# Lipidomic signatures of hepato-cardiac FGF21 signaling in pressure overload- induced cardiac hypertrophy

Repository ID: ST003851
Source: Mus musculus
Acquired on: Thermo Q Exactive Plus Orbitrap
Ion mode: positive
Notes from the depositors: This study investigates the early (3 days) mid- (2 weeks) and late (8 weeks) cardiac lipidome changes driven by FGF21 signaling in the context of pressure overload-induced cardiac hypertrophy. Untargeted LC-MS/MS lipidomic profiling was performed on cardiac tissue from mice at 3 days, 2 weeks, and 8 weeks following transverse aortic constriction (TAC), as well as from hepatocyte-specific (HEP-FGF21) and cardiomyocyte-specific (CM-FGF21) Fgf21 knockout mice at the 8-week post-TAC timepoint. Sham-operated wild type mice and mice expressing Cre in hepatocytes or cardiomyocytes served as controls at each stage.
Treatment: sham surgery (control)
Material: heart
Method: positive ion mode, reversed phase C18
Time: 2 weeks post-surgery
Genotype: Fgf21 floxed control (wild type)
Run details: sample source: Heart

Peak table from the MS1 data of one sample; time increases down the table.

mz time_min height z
877.678 10.28 1.0e6 1
508.281 10.28 8.4e5 1
829.678 10.28 3.2e5 1
385.273 10.28 3.0e5 1
791.577 10.28 2.3e5 -
194.263 10.28 2.1e5 -
891.694 10.28 1.2e5 1
194.261 10.28 1.0e5 -
201.436 10.28 9.4e4 -
777.264 10.28 9.3e4 -
227.127 10.28 8.2e4 -
432.237 10.28 7.9e4 -
863.662 10.30 1.7e6 1
527.296 10.30 3.1e5 -
392.292 10.30 2.8e5 -
814.514 10.30 2.5e5 1
710.572 10.30 2.2e5 1
764.524 10.30 9.9e4 -
408.259 10.30 9.1e4 -
297.242 10.30 9.0e4 -
580.493 10.30 7.9e4 -
584.473 10.30 7.8e4 -
600.468 10.30 7.8e4 -
801.548 10.30 7.4e4 -
515.538 10.30 7.3e4 -
657.449 10.32 2.5e5 3
493.589 10.32 1.4e5 -
877.657 10.32 1.2e5 1
759.550 10.32 1.1e5 -
758.528 10.32 9.5e4 -
416.249 10.32 9.0e4 -
782.567 10.34 1.3e6 1
1496.139 10.34 4.5e5 1
790.573 10.34 3.8e5 -
985.669 10.34 1.8e5 2
222.112 10.34 1.4e5 -
167.106 10.34 7.7e4 -
334.185 10.34 7.5e4 -
219.138 10.34 7.3e4 -
165.091 10.34 7.1e4 -
378.212 10.34 7.1e4 -
552.534 10.36 1.4e6 1
534.524 10.36 8.0e5 1
800.546 10.36 3.0e5 -
502.316 10.36 2.2e5 1
639.640 10.36 1.8e5 -
195.122 10.36 1.7e5 -
596.572 10.36 1.5e5 -
493.840 10.36 1.2e5 -
328.196 10.36 9.5e4 -
185.076 10.36 8.2e4 -
653.655 10.36 7.6e4 -
856.653 10.36 7.4e4 -
224.128 10.37 1.6e6 1
870.668 10.37 3.5e5 1
832.656 10.37 1.2e5 -
610.588 10.37 1.0e5 -
770.607 10.39 6.6e5 -
508.896 10.39 1.0e5 -
833.477 10.39 9.0e4 1
685.560 10.42 2.5e5 -
162.076 10.42 1.9e5 -
540.535 10.42 9.0e4 -
778.643 10.44 2.2e5 1
824.557 10.44 1.6e5 -
172.152 10.44 8.3e4 -
194.117 10.46 5.0e5 -
1087.737 10.46 2.9e5 1
208.133 10.46 1.0e5 -
893.674 10.46 8.9e4 -
832.621 10.46 8.5e4 -
957.674 10.46 8.3e4 -
816.588 10.46 8.1e4 -
272.185 10.46 7.1e4 -
1174.843 10.46 7.1e4 1
171.185 10.47 1.3e6 -
169.170 10.47 1.1e6 -
210.196 10.47 1.8e5 -
584.561 10.47 1.4e5 1
1109.719 10.47 9.4e4 1
1145.791 10.47 8.3e4 -
713.591 10.47 7.4e4 -
828.551 10.49 4.7e5 1
742.573 10.49 4.3e5 1
195.122 10.49 1.6e5 -
882.669 10.49 8.9e4 1
825.559 10.49 8.7e4 -
283.175 10.50 1.4e5 -
842.603 10.52 1.4e5 -
1237.814 10.52 1.2e5 1
582.593 10.52 1.0e5 -
186.196 10.52 7.7e4 -
839.632 10.55 1.6e5 -
676.672 10.55 7.5e4 -
804.659 10.57 1.1e5 -
790.536 10.58 7.3e4 -
700.588 10.59 8.7e5 1
679.470 10.59 7.8e5 1
313.273 10.59 3.9e5 1
742.635 10.59 3.4e5 1
685.552 10.59 2.8e5 -
846.598 10.59 2.3e5 1
641.514 10.59 2.1e5 1
728.619 10.59 1.5e5 1
672.556 10.59 9.2e4 -
212.212 10.61 2.6e5 -
820.523 10.61 2.0e5 1
714.604 10.61 1.3e5 1
699.567 10.61 7.2e4 -
768.589 10.62 4.6e5 1
856.582 10.62 1.6e5 1
778.061 10.62 7.3e4 -
460.269 10.64 1.6e5 -
195.123 10.64 1.4e5 -
676.528 10.66 3.1e5 1
371.280 10.66 1.5e5 -
225.209 10.66 1.2e5 -
768.635 10.67 1.8e5 1
741.555 10.70 3.6e5 1
660.557 10.72 7.9e5 1
665.513 10.72 3.1e5 1
688.589 10.72 1.7e5 1
681.486 10.72 1.4e5 1
702.605 10.72 9.7e4 -
589.566 10.72 7.6e4 -
850.632 10.73 8.6e5 1
749.616 10.73 1.6e5 -
754.575 10.76 6.4e5 1
822.539 10.78 2.0e5 1
865.679 10.78 1.6e5 1
800.557 10.80 1.3e6 1
195.122 10.80 1.5e5 -
600.532 10.80 9.2e4 -
879.695 10.80 9.1e4 -
637.556 10.80 7.3e4 -
578.551 10.81 5.5e5 1
636.604 10.81 1.1e5 1
622.588 10.81 9.2e4 -
560.540 10.83 2.9e5 1
725.583 10.83 7.6e4 -
689.512 10.84 1.5e6 1
712.588 10.84 1.5e6 1
726.603 10.84 6.6e5 1
705.486 10.84 4.9e5 1
768.651 10.84 2.2e5 1
318.191 10.84 1.4e5 -
711.567 10.86 4.0e5 1
339.289 10.86 2.4e5 1
804.591 10.86 2.0e5 1
754.635 10.86 1.2e5 1
698.572 10.86 7.9e4 -
667.530 10.88 1.4e5 1
740.619 10.88 1.0e5 1
770.606 10.89 1.7e6 1
747.638 10.89 1.1e5 1
881.674 10.91 2.5e5 1
895.690 10.93 1.5e5 -
942.657 10.93 8.5e4 -
816.551 10.94 1.6e6 1
838.533 10.94 2.3e5 1
832.526 10.94 1.2e5 1
854.677 10.95 1.2e5 -
725.528 10.95 9.8e4 -
654.555 10.97 8.0e4 -
732.554 10.98 1.7e5 1
195.122 10.98 1.5e5 -
738.586 10.98 1.1e5 -
724.525 11.00 2.5e5 -
748.565 11.00 8.9e4 1
820.585 11.03 3.0e5 1
822.597 11.03 1.6e5 1
195.122 11.05 1.5e5 -
844.618 11.08 8.5e4 -
822.637 11.09 1.8e6 1
652.551 11.09 7.9e5 1
796.523 11.09 2.6e5 1
790.515 11.09 9.7e4 1
858.669 11.09 8.8e4 -
774.540 11.11 1.9e6 1
839.662 11.11 2.5e5 1
809.477 11.11 8.6e4 -
502.292 11.11 8.4e4 -
853.679 11.13 1.9e5 -
611.540 11.13 1.1e5 1
484.282 11.13 8.3e4 -
848.651 11.13 8.0e4 -
860.614 11.14 3.9e5 1
542.884 11.14 8.5e4 -
184.073 11.17 6.9e5 -
195.138 11.17 7.0e4 -
723.510 11.18 1.1e5 -
302.196 11.18 9.6e4 -
896.685 11.20 3.6e5 1
889.650 11.20 3.3e5 -
808.574 11.22 1.3e5 -
892.653 11.22 8.2e4 1
920.684 11.23 3.6e5 1
885.616 11.23 1.5e5 -
865.678 11.23 1.4e5 1
802.561 11.23 1.0e5 -
